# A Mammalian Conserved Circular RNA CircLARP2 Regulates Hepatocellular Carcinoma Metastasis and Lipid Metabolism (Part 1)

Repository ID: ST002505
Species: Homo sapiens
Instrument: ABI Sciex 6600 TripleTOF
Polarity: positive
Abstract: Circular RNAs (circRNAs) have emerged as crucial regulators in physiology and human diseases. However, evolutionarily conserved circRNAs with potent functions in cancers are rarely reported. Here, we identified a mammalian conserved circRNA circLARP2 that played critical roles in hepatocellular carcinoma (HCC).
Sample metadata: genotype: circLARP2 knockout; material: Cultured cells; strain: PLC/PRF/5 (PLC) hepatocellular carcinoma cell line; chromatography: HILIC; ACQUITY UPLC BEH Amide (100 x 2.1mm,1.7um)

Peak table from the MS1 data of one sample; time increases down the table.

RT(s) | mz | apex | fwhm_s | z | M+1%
759 | 1017.7899 | 4.4e6 | 6 | - | -
759 | 776.6721 | 3.9e6 | 4 | - | -
759 | 1325.8629 | 3.2e6 | 7 | 1 | 90
759 | 393.2261 | 3.2e6 | 5 | - | -
759 | 803.6916 | 2.5e6 | 6 | - | -
759 | 1193.9481 | 2.5e6 | 3 | - | -
759 | 793.6354 | 1.9e6 | 5 | - | -
759 | 664.4555 | 1.9e6 | 18 | - | -
760 | 1543.2485 | 1.7e7 | 5 | 1 | 91
760 | 648.6272 | 7.4e6 | 7 | 1 | 45
760 | 1565.2312 | 3.6e6 | 5 | 1 | 97
760 | 812.6118 | 3.2e6 | 10 | - | -
760 | 792.6701 | 2.8e6 | 4 | - | -
761 | 1613.3293 | 5.5e6 | 5 | 1 | 107
761 | 777.5968 | 2.7e6 | 6 | - | -
761 | 264.2680 | 1.0e7 | 11 | - | -
762 | 706.5725 | 7.1e6 | 8 | - | -
762 | 1638.3468 | 6.7e6 | 5 | 1 | 68
762 | 1603.3109 | 3.3e6 | 3 | - | -
762 | 1587.3100 | 3.2e6 | 10 | 1 | 96
762 | 1638.8457 | 3.2e6 | 4 | 2 | 145
762 | 1239.4953 | 3.1e6 | 6 | - | -
762 | 203.5416 | 2.3e6 | 4 | - | -
763 | 1648.3399 | 5.8e6 | 5 | 1 | 92
763 | 832.6546 | 5.4e6 | 6 | 2 | 77
763 | 776.5918 | 4.0e6 | 9 | - | -
763 | 226.1194 | 3.5e6 | 8 | - | -
763 | 217.9615 | 2.9e6 | 10 | - | -
764 | 795.6721 | 2.0e7 | 8 | 1 | 51
764 | 565.5547 | 2.5e6 | 7 | - | -
764 | 604.6009 | 2.5e7 | 7 | 1 | 43
764 | 928.7068 | 2.4e7 | 7 | 1 | 66
764 | 1630.3261 | 1.5e7 | 11 | 1 | 58
764 | 1655.3347 | 8.9e6 | 8 | 1 | 116
764 | 551.5020 | 6.0e6 | 8 | 1 | 56
764 | 852.6391 | 5.6e6 | 11 | - | -
765 | 586.5908 | 3.1e6 | 8 | - | -
765 | 707.5759 | 2.5e6 | 7 | - | -
766 | 1569.2637 | 5.4e6 | 10 | 1 | 69
766 | 393.3353 | 3.6e6 | 9 | - | -
766 | 217.9642 | 2.5e6 | 9 | - | -
767 | 615.5691 | 7.5e6 | 7 | 1 | 45
767 | 1604.3113 | 4.9e6 | 11 | 1 | 76
767 | 968.6997 | 3.2e6 | 8 | - | -
768 | 591.5693 | 6.3e6 | 9 | 1 | 37
768 | 770.6601 | 3.6e6 | 5 | - | -
768 | 820.1502 | 3.2e6 | 9 | - | -
768 | 663.5748 | 2.5e6 | 6 | - | -
768 | 872.6370 | 2.8e6 | 14 | - | -
768 | 1136.7998 | 2.6e6 | 6 | - | -
768 | 807.1421 | 2.2e6 | 5 | - | -
768 | 754.5697 | 1.8e6 | 6 | - | -
769 | 577.5178 | 2.5e7 | 9 | - | -
769 | 892.6760 | 1.9e7 | 10 | 1 | 53
769 | 1574.3300 | 1.5e7 | 7 | 1 | 89
769 | 733.5904 | 8.0e6 | 8 | 1 | 33
769 | 579.5248 | 3.3e6 | 5 | - | -
769 | 854.6010 | 2.9e6 | 9 | - | -
769 | 1596.2954 | 2.6e6 | 4 | - | -
769 | 1622.3247 | 1.7e6 | 9 | 1 | 153
770 | 612.5548 | 2.0e7 | 6 | 1 | 39
770 | 782.6039 | 1.4e7 | 9 | 1 | 57
770 | 825.6178 | 8.4e6 | 9 | 1 | 58
770 | 769.6556 | 7.4e6 | 9 | - | -
770 | 918.6923 | 6.0e6 | 10 | 1 | 55
770 | 662.5703 | 5.8e6 | 6 | - | -
770 | 619.5164 | 5.6e6 | 6 | - | -
770 | 846.6215 | 5.2e6 | 18 | 1 | 47
770 | 750.5760 | 4.8e6 | 9 | - | -
770 | 719.5760 | 3.8e6 | 7 | - | -
770 | 778.5694 | 2.8e6 | 15 | - | -
770 | 611.5597 | 2.6e6 | 6 | - | -
770 | 772.5832 | 2.2e6 | 8 | - | -
770 | 881.6196 | 2.2e6 | 11 | - | -
770 | 1404.1694 | 2.1e6 | 5 | 1 | 98
770 | 367.3198 | 1.7e6 | 7 | - | -
771 | 313.2728 | 1.9e7 | 9 | 1 | 20
771 | 667.5260 | 2.9e6 | 4 | - | -
771 | 629.5483 | 2.1e6 | 5 | - | -
771 | 624.6270 | 1.9e6 | 3 | - | -
771 | 338.3409 | 1.8e6 | 60 | - | -
772 | 578.5210 | 1.2e7 | 9 | - | -
772 | 651.5529 | 4.0e6 | 6 | - | -
772 | 1430.1840 | 3.1e6 | 9 | 1 | 105
772 | 1212.0308 | 2.5e6 | 6 | 1 | 116
772 | 1110.7840 | 2.5e6 | 7 | - | -
772 | 664.4558 | 1.7e6 | 59 | - | -
772 | 633.4837 | 5.7e6 | 7 | 1 | 48
772 | 1238.0472 | 4.7e6 | 5 | 1 | 106
772 | 662.6148 | 1.9e6 | 5 | - | -
773 | 659.4998 | 1.3e7 | 5 | 1 | 39
773 | 820.6565 | 1.2e7 | 9 | 1 | 38
773 | 1163.8118 | 5.5e6 | 6 | 1 | 55
773 | 822.6313 | 5.4e6 | 10 | - | -
773 | 575.5003 | 4.8e6 | 11 | 1 | 27
773 | 666.6012 | 4.7e6 | 4 | 1 | 36
773 | 861.6809 | 4.5e6 | 11 | - | -
773 | 1265.0660 | 3.9e6 | 3 | 1 | 45
773 | 733.5557 | 3.0e6 | 38 | - | -
773 | 621.5438 | 2.9e6 | 6 | 1 | 49
773 | 661.6112 | 2.6e6 | 16 | - | -
773 | 798.5982 | 2.6e6 | 7 | - | -
773 | 677.5680 | 2.5e6 | 4 | - | -
773 | 311.2572 | 2.3e6 | 5 | - | -
773 | 751.5785 | 1.9e6 | 9 | - | -
774 | 994.7137 | 5.1e6 | 7 | 1 | 77
774 | 796.6177 | 4.2e6 | 14 | 1 | 50
774 | 784.6166 | 3.9e6 | 11 | 1 | 39
774 | 768.5866 | 3.6e6 | 13 | 1 | 45
774 | 1185.7919 | 3.1e6 | 6 | 1 | 88
774 | 1229.4963 | 2.2e6 | 7 | - | -
774 | 834.6337 | 1.9e6 | 8 | - | -
774 | 1682.3562 | 1.7e6 | 5 | - | -
775 | 789.6184 | 7.4e6 | 30 | - | -
775 | 1264.0638 | 2.8e6 | 5 | - | -
776 | 890.6588 | 1.5e7 | 10 | 1 | 58
776 | 827.6679 | 1.1e7 | 10 | 1 | 29
776 | 776.5958 | 5.5e6 | 16 | 1 | 46
776 | 880.6178 | 3.5e6 | 12 | - | -
776 | 758.5673 | 3.5e6 | 67 | - | -
776 | 617.5856 | 2.5e6 | 7 | 1 | 53
776 | 1148.8012 | 2.4e6 | 6 | 1 | 68
776 | 783.5691 | 2.3e6 | 16 | - | -
776 | 833.1584 | 2.0e6 | 8 | - | -
776 | 744.5878 | 1.3e7 | 23 | 1 | 45
776 | 851.6349 | 1.3e7 | 9 | 1 | 61
776 | 812.6512 | 1.1e7 | 21 | - | -
776 | 1626.3607 | 5.6e6 | 7 | 1 | 107
776 | 552.5703 | 4.0e6 | 7 | 1 | 45
776 | 759.6067 | 3.9e6 | 11 | - | -
776 | 1456.2016 | 3.7e6 | 7 | 1 | 123
776 | 900.6813 | 3.1e6 | 8 | 1 | 46
776 | 849.6507 | 2.4e6 | 8 | - | -
776 | 1242.0011 | 2.3e6 | 5 | 2 | 96
776 | 582.5809 | 1.9e6 | 7 | - | -
776 | 898.6408 | 1.7e6 | 8 | - | -
777 | 1648.3386 | 2.4e6 | 7 | 1 | 117
779 | 838.6713 | 9.6e6 | 12 | - | -
779 | 1122.7853 | 8.3e6 | 7 | 1 | 75
779 | 1104.7759 | 3.0e6 | 7 | 1 | 74
779 | 771.6376 | 2.0e6 | 7 | - | -
780 | 1144.7671 | 8.3e6 | 6 | 1 | 76
780 | 782.5652 | 4.7e6 | 15 | - | -
780 | 903.6514 | 4.7e6 | 8 | 1 | 58
780 | 618.6164 | 4.0e6 | 8 | 1 | 54
780 | 808.5803 | 2.7e6 | 13 | 1 | 54
781 | 789.6565 | 1.3e7 | 7 | 1 | 25
781 | 896.6476 | 4.1e6 | 6 | 1 | 81
781 | 1154.8113 | 1.9e6 | 6 | - | -
781 | 864.6834 | 5.8e6 | 9 | 1 | 57
781 | 601.5158 | 3.5e6 | 8 | - | -
781 | 677.5434 | 2.8e6 | 6 | 1 | 58
781 | 810.5944 | 2.6e6 | 10 | - | -
781 | 766.5705 | 2.4e6 | 16 | - | -
781 | 806.6035 | 2.2e6 | 6 | 1 | 64
781 | 748.5820 | 2.0e6 | 11 | 1 | 61
781 | 656.5945 | 1.9e6 | 6 | 1 | 58
782 | 974.7479 | 1.0e7 | 6 | 1 | 67
782 | 996.7301 | 9.7e6 | 6 | 1 | 58
782 | 634.6119 | 8.9e6 | 6 | 1 | 47
782 | 650.6429 | 7.1e6 | 7 | 1 | 42
782 | 669.5416 | 6.6e6 | 6 | 1 | 54
782 | 804.6457 | 4.8e6 | 11 | 1 | 58
782 | 658.5518 | 3.0e6 | 6 | 1 | 42
782 | 1497.9576 | 2.5e6 | 8 | 1 | 70
782 | 674.6039 | 2.0e6 | 6 | 1 | 67
782 | 655.5650 | 1.9e6 | 11 | - | -
782 | 664.5859 | 1.8e6 | 9 | 1 | 67
783 | 796.5811 | 3.4e6 | 11 | 1 | 58
783 | 1518.9353 | 2.4e6 | 5 | 1 | 84
783 | 620.5963 | 2.0e7 | 7 | 1 | 46
784 | 584.5752 | 5.7e6 | 7 | 1 | 50
784 | 236.2367 | 4.1e6 | 7 | 1 | 18
784 | 1496.9544 | 3.8e6 | 7 | - | -
784 | 1387.8782 | 3.0e6 | 6 | 1 | 58
784 | 1236.1525 | 2.2e6 | 5 | 1 | 62
784 | 677.5698 | 2.1e6 | 7 | 1 | 43
784 | 605.5108 | 1.9e6 | 10 | 1 | 49
785 | 774.5985 | 2.6e7 | 12 | 1 | 49
785 | 616.5625 | 2.0e7 | 7 | 1 | 50
785 | 594.5808 | 2.0e7 | 6 | 1 | 43
785 | 848.6355 | 1.8e7 | 6 | 1 | 52
785 | 800.6138 | 1.8e7 | 18 | - | -
785 | 612.6064 | 1.7e7 | 6 | 1 | 43
785 | 648.6249 | 1.3e7 | 9 | 1 | 50
785 | 894.6925 | 1.1e7 | 21 | 1 | 54
785 | 633.5801 | 9.5e6 | 12 | 1 | 52
785 | 855.7377 | 9.3e6 | 7 | 1 | 63
785 | 948.7324 | 7.6e6 | 6 | 1 | 58
785 | 624.6277 | 6.7e6 | 6 | 1 | 33
785 | 558.5598 | 6.5e6 | 6 | 1 | 49
785 | 659.5958 | 6.0e6 | 17 | 1 | 52
785 | 970.7137 | 4.9e6 | 6 | 1 | 47
785 | 1426.2347 | 4.0e6 | 5 | 1 | 73
785 | 825.6543 | 3.8e6 | 8 | - | -
785 | 802.6228 | 3.2e6 | 14 | - | -
785 | 709.6109 | 3.2e6 | 8 | 1 | 53
785 | 1365.8936 | 2.5e6 | 7 | 1 | 75
785 | 608.5960 | 2.4e6 | 6 | 1 | 34
785 | 632.5328 | 2.3e6 | 10 | 1 | 30
785 | 520.5080 | 2.3e6 | 51 | - | -
785 | 894.6326 | 2.2e6 | 8 | 1 | 59
785 | 600.6062 | 2.1e6 | 8 | 1 | 57
785 | 466.4975 | 1.9e6 | 7 | - | -
785 | 1210.1362 | 1.7e6 | 4 | 1 | 71
786 | 1642.3363 | 1.2e7 | 5 | 1 | 112
786 | 282.2785 | 3.7e6 | 10 | 1 | 26
786 | 854.7196 | 1.8e6 | 5 | - | -
787 | 264.2680 | 2.8e7 | 9 | 1 | 19
787 | 632.6265 | 1.4e7 | 9 | - | -
787 | 801.6177 | 7.7e6 | 15 | - | -
787 | 614.6188 | 2.7e6 | 8 | 1 | 56
788 | 1616.3198 | 8.2e6 | 6 | 1 | 102
788 | 782.6039 | 6.9e6 | 9 | 1 | 60
788 | 902.6979 | 6.1e6 | 8 | 1 | 66
788 | 1478.2670 | 4.9e6 | 5 | 1 | 103
788 | 1647.3532 | 4.2e6 | 6 | 1 | 82
788 | 1262.1685 | 3.3e6 | 11 | - | -
788 | 1119.7932 | 2.8e6 | 5 | 1 | 43
788 | 778.6061 | 1.8e6 | 10 | - | -
790 | 463.4473 | 2.4e7 | 7 | 1 | 37
790 | 610.5908 | 1.6e7 | 7 | 1 | 45
790 | 262.2524 | 1.6e7 | 9 | 1 | 20
790 | 788.6134 | 1.4e7 | 40 | - | -
790 | 586.5908 | 1.1e7 | 6 | 1 | 45
790 | 824.6144 | 9.5e6 | 7 | 1 | 54
790 | 506.4712 | 6.9e6 | 8 | 1 | 39
790 | 1590.3048 | 6.7e6 | 5 | 1 | 79
790 | 1452.2517 | 6.5e6 | 5 | 1 | 95
790 | 1136.8010 | 5.2e6 | 7 | 1 | 66
790 | 1321.8696 | 4.8e6 | 6 | 1 | 65
790 | 691.6722 | 3.4e6 | 5 | 1 | 40
790 | 1118.7896 | 3.2e6 | 7 | - | -
790 | 633.6324 | 3.2e6 | 12 | - | -
790 | 1356.9068 | 3.1e6 | 7 | 1 | 72
790 | 598.5911 | 2.8e6 | 7 | 1 | 51
790 | 683.5955 | 2.7e6 | 7 | 1 | 54
790 | 794.6050 | 2.5e6 | 12 | 1 | 66
790 | 280.2628 | 2.4e6 | 11 | - | -
790 | 651.5311 | 2.1e6 | 5 | - | -
790 | 956.7376 | 1.9e6 | 7 | 1 | 62
790 | 1377.8350 | 1.9e6 | 8 | 1 | 63
791 | 831.6647 | 9.3e6 | 26 | - | -
791 | 1314.1984 | 8.1e6 | 5 | 1 | 73
791 | 622.6111 | 7.5e6 | 7 | 1 | 32
791 | 986.7488 | 4.7e6 | 7 | 1 | 65
791 | 826.6281 | 4.5e6 | 12 | 1 | 37
791 | 684.5681 | 4.1e6 | 7 | 1 | 50
791 | 1621.3467 | 3.3e6 | 9 | 1 | 123
791 | 968.7375 | 3.0e6 | 6 | 1 | 59
791 | 918.6927 | 2.9e6 | 10 | 1 | 59
791 | 1008.7295 | 2.9e6 | 7 | 1 | 82
791 | 690.6500 | 2.8e6 | 8 | - | -
791 | 759.5710 | 2.6e6 | 10 | - | -
791 | 1290.1925 | 1.8e6 | 6 | - | -
792 | 644.6319 | 2.1e6 | 7 | 1 | 64
793 | 620.5964 | 2.2e7 | 7 | 1 | 44
793 | 823.6275 | 5.2e6 | 6 | - | -
793 | 652.6228 | 2.4e6 | 7 | - | -
793 | 896.6993 | 1.7e6 | 12 | - | -
793 | 811.6621 | 2.2e7 | 5 | 1 | 52
793 | 584.5756 | 6.3e6 | 7 | 1 | 44
793 | 1288.1844 | 4.1e6 | 5 | 1 | 102
794 | 801.6537 | 2.4e7 | 4 | 1 | 31
794 | 898.6642 | 5.0e6 | 10 | 1 | 63
794 | 1263.1739 | 2.6e6 | 4 | - | -
795 | 642.5781 | 2.8e7 | 6 | 1 | 48
795 | 658.5518 | 2.5e6 | 6 | - | -
796 | 982.7145 | 2.4e7 | 6 | 1 | 62
796 | 960.7326 | 2.2e7 | 6 | 1 | 59
796 | 618.6170 | 1.2e7 | 7 | 1 | 49
796 | 669.5432 | 5.8e6 | 7 | 1 | 41
796 | 992.7587 | 4.0e6 | 7 | 1 | 58
796 | 1014.7400 | 3.1e6 | 6 | 1 | 68
796 | 274.2734 | 2.7e6 | 54 | - | -
796 | 1005.7904 | 1.9e6 | 4 | 1 | 39
796 | 998.6878 | 1.9e6 | 5 | 1 | 50
796 | 917.6707 | 1.7e6 | 5 | - | -
796 | 846.6714 | 2.6e7 | 10 | 1 | 57
796 | 942.7226 | 1.3e7 | 7 | 1 | 48
796 | 675.5312 | 3.4e6 | 6 | 1 | 49
796 | 796.6176 | 3.3e6 | 13 | - | -
796 | 668.6526 | 3.3e6 | 6 | 1 | 49
796 | 865.6519 | 2.7e6 | 8 | 1 | 48
796 | 385.2727 | 2.5e6 | 9 | 1 | 29
796 | 605.5102 | 2.0e6 | 6 | 1 | 42
796 | 822.5971 | 1.7e6 | 4 | - | -
797 | 1204.8475 | 1.7e6 | 7 | - | -
798 | 1225.8257 | 5.3e6 | 6 | 1 | 62
798 | 631.5263 | 4.4e6 | 13 | - | -
798 | 878.6567 | 3.5e6 | 8 | 1 | 62
798 | 841.7165 | 2.5e6 | 9 | 1 | 78
798 | 792.5874 | 1.7e6 | 9 | 1 | 53
799 | 830.6618 | 1.8e7 | 26 | - | -
799 | 822.6309 | 1.6e7 | 16 | - | -
799 | 839.6387 | 9.5e6 | 9 | 1 | 63
799 | 770.6037 | 8.5e6 | 8 | 1 | 50
799 | 833.7092 | 6.7e6 | 7 | 1 | 44
799 | 882.6931 | 4.0e6 | 15 | 1 | 67
799 | 891.6536 | 3.8e6 | 10 | - | -
799 | 764.5925 | 3.7e6 | 10 | 1 | 61
799 | 814.6295 | 3.4e6 | 41 | - | -
799 | 1633.3377 | 2.8e6 | 4 | 1 | 78
799 | 783.6710 | 2.3e6 | 10 | - | -
799 | 810.5976 | 2.1e6 | 27 | - | -
800 | 1602.3551 | 3.7e6 | 5 | 1 | 98
800 | 1203.8346 | 2.6e6 | 13 | - | -
800 | 885.6366 | 2.4e6 | 10 | 1 | 59
800 | 1624.3393 | 2.2e6 | 5 | 1 | 107
800 | 872.6481 | 2.1e6 | 11 | 1 | 59
800 | 1224.5016 | 1.8e6 | 7 | 2 | 90
802 | 851.6732 | 6.6e6 | 16 | - | -
802 | 832.6196 | 4.7e6 | 8 | 1 | 53
802 | 1159.8190 | 1.0e7 | 5 | 1 | 73
802 | 1216.7892 | 4.2e6 | 8 | 1 | 46
802 | 1194.8552 | 4.2e6 | 7 | 1 | 65
802 | 892.6553 | 2.2e6 | 9 | 1 | 39
802 | 821.1583 | 2.1e6 | 6 | - | -
805 | 798.6332 | 8.2e6 | 10 | 1 | 52
805 | 657.5418 | 6.2e6 | 7 | 1 | 45
805 | 1222.8856 | 5.9e6 | 8 | 1 | 82
805 | 1162.8177 | 5.4e6 | 7 | 1 | 69
805 | 1215.7840 | 5.4e6 | 8 | - | -
805 | 1184.7988 | 4.0e6 | 7 | 1 | 66
805 | 782.6046 | 3.1e6 | 7 | 1 | 48
805 | 658.6485 | 2.1e6 | 8 | 1 | 45
805 | 1144.8061 | 1.7e6 | 6 | 1 | 67
806 | 827.6670 | 1.0e7 | 13 | - | -
806 | 644.5941 | 6.3e6 | 6 | 1 | 35
806 | 604.6016 | 3.6e6 | 7 | - | -
807 | 622.6120 | 1.3e7 | 7 | 1 | 47
807 | 905.7178 | 2.3e6 | 10 | 1 | 27
807 | 652.6223 | 1.9e6 | 7 | 1 | 52
808 | 924.7429 | 3.4e6 | 8 | 1 | 58
809 | 834.6767 | 1.7e7 | 7 | 1 | 49
809 | 618.5783 | 5.1e6 | 7 | 1 | 41
809 | 578.5859 | 4.0e6 | 6 | 1 | 42
809 | 653.5465 | 2.3e6 | 12 | 1 | 51
809 | 596.5964 | 1.5e7 | 7 | 1 | 42
809 | 650.6430 | 1.4e7 | 7 | 1 | 40
809 | 812.6962 | 9.7e6 | 7 | - | -
809 | 956.7378 | 7.2e6 | 10 | 1 | 58
809 | 1174.7559 | 7.2e6 | 7 | 1 | 61
809 | 944.7082 | 6.6e6 | 7 | 1 | 65
809 | 1181.8586 | 6.6e6 | 7 | 1 | 66
809 | 614.6221 | 5.8e6 | 7 | 1 | 45
809 | 794.6848 | 4.4e6 | 8 | 1 | 45
809 | 904.7148 | 3.8e6 | 9 | - | -
809 | 1153.8280 | 2.4e6 | 7 | 1 | 72
809 | 901.6736 | 2.4e6 | 11 | 1 | 63
809 | 310.3097 | 2.1e6 | 7 | - | -
809 | 615.5796 | 1.9e6 | 6 | - | -
809 | 1220.7532 | 1.8e6 | 7 | 1 | 73
810 | 828.6802 | 2.9e7 | 25 | 1 | 57
810 | 593.5968 | 8.9e6 | 7 | 1 | 45
810 | 700.6204 | 2.1e6 | 7 | 1 | 55
810 | 672.5924 | 1.7e6 | 6 | 1 | 30
811 | 878.6979 | 2.4e7 | 9 | 1 | 57
811 | 677.5448 | 1.1e7 | 9 | 1 | 42
811 | 1226.7660 | 2.2e6 | 8 | 1 | 79
812 | 808.6615 | 2.0e7 | 7 | 1 | 54
812 | 824.6466 | 1.6e7 | 7 | 1 | 70
812 | 666.6381 | 1.2e7 | 7 | 1 | 49
812 | 688.6200 | 1.1e7 | 8 | 1 | 49
812 | 624.6278 | 9.1e6 | 15 | 1 | 48
812 | 786.6800 | 8.3e6 | 7 | - | -
812 | 874.6643 | 6.6e6 | 8 | 1 | 47
812 | 606.6172 | 3.5e6 | 7 | 1 | 48
812 | 655.5649 | 3.4e6 | 11 | - | -
812 | 900.6802 | 3.3e6 | 10 | - | -
812 | 1363.8777 | 2.4e6 | 7 | 1 | 101
812 | 860.2719 | 2.0e6 | 7 | 1 | 81
813 | 832.2388 | 2.9e7 | 6 | 1 | 73
813 | 1290.2001 | 3.2e6 | 6 | 1 | 95
813 | 972.7383 | 1.7e6 | 11 | 1 | 66
814 | 648.6276 | 1.3e7 | 11 | 1 | 49
814 | 672.5671 | 3.8e6 | 6 | 1 | 59
814 | 679.6723 | 2.1e6 | 4 | 1 | 50
814 | 695.5595 | 1.9e6 | 11 | 1 | 43
814 | 815.6347 | 1.7e6 | 22 | - | -
815 | 634.6121 | 2.9e7 | 6 | 1 | 44
815 | 598.5909 | 1.4e7 | 8 | 1 | 44
815 | 918.6932 | 9.3e6 | 9 | 1 | 66
815 | 250.2524 | 4.9e6 | 8 | 1 | 17
815 | 640.6225 | 4.2e6 | 8 | 1 | 40
815 | 679.5576 | 2.8e6 | 6 | 1 | 49
815 | 844.6550 | 2.6e6 | 4 | 1 | 57
815 | 662.6051 | 2.0e6 | 7 | 1 | 49
816 | 669.5417 | 1.2e7 | 8 | 1 | 47
816 | 847.6811 | 6.9e6 | 8 | - | -
817 | 644.6322 | 2.6e6 | 7 | 1 | 53
817 | 802.5742 | 2.3e6 | 7 | 1 | 55
817 | 685.5152 | 1.9e6 | 8 | 1 | 43
818 | 780.5863 | 7.4e6 | 8 | 1 | 46
818 | 806.6847 | 5.8e6 | 7 | 1 | 53
818 | 824.6855 | 3.3e6 | 9 | 1 | 63
818 | 732.5885 | 2.9e6 | 7 | 1 | 45
818 | 664.5861 | 2.2e6 | 8 | 1 | 60
819 | 630.5783 | 2.1e7 | 6 | 1 | 41
819 | 848.6870 | 5.4e6 | 11 | - | -
